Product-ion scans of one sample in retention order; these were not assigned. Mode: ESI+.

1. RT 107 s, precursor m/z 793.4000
323.052   31
331.101   54
477.158   111
485.106   215
631.164   1000
733.282   92

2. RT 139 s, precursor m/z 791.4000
379.200   86
464.273   61
490.247   63
522.275   330
527.240   401
541.255   310
585.269   325
611.246   266
629.255   70
629.348   133
648.322   87
691.388   82
713.360   88
731.380   1000
747.326   429
753.295   101
759.369   189
773.297   667

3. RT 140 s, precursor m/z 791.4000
260.128   42
522.276   283
527.239   428
541.254   311
585.265   121
611.244   64
629.249   99
629.343   155
648.324   58
699.348   43
713.369   109
717.358   119
731.381   1000
747.324   131
753.292   80
759.378   183
773.290   245
773.390   62

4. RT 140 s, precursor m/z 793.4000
243.260   39
349.111   74
416.842   40
475.143   45
493.154   653
524.253   82
673.333   69
683.325   43
701.329   44
715.348   103
733.363   1000

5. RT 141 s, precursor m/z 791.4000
275.154   83
303.148   93
335.176   1000
469.232   70
522.278   208
527.236   102
563.264   94
585.268   45
611.250   96
624.256   68
629.182   72
629.344   115
705.362   76
731.382   550
747.322   169
759.376   620
763.372   241
773.297   242

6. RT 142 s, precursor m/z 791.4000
335.176   458
456.473   35
522.274   250
527.241   139
541.254   57
562.263   73
563.267   81
629.349   117
648.323   44
657.058   35
705.368   39
713.373   69
731.380   1000
746.216   36
759.376   425
763.367   105
773.303   67
773.411   35

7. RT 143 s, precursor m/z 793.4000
324.234   49
368.699   47
425.964   51
436.512   47
490.027   51
495.102   60
530.542   51
539.615   53
587.284   306
613.265   499
626.269   174
631.277   56
733.377   214
749.339   530
761.373   55
775.315   1000

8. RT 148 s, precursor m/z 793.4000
299.140   34
464.219   70
587.288   254
613.267   420
626.272   205
631.277   49
652.251   38
749.341   457
775.320   1000

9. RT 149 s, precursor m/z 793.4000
299.139   32
464.218   70
587.286   237
613.265   439
626.270   190
631.276   51
652.250   43
749.339   424
775.318   1000

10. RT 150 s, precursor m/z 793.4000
299.139   34
464.219   73
587.287   237
613.267   430
626.272   190
631.277   46
652.251   37
749.340   438
775.320   1000

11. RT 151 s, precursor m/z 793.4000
299.139   36
464.219   75
587.287   231
613.267   383
626.272   165
631.275   48
652.252   46
733.368   48
749.341   417
775.320   1000

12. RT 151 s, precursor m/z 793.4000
236.110   35
301.074   54
353.189   32
464.218   44
507.195   35
524.285   134
527.232   80
577.310   33
587.288   285
613.267   365
626.271   194
631.354   96
672.292   36
701.358   64
733.386   587
749.341   472
761.375   276
775.315   1000

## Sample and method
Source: Catharanthus roseus
Acquired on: LTQ Orbitrap Elite
Method: positive mode, targeted MS/MS precursors 791, 793
Material: petal
Extract: methanol crude extract
Dataset: Vinca alkaloid analysis of the petal of Catharanthus roseus by LC-ESI-Orbitrap
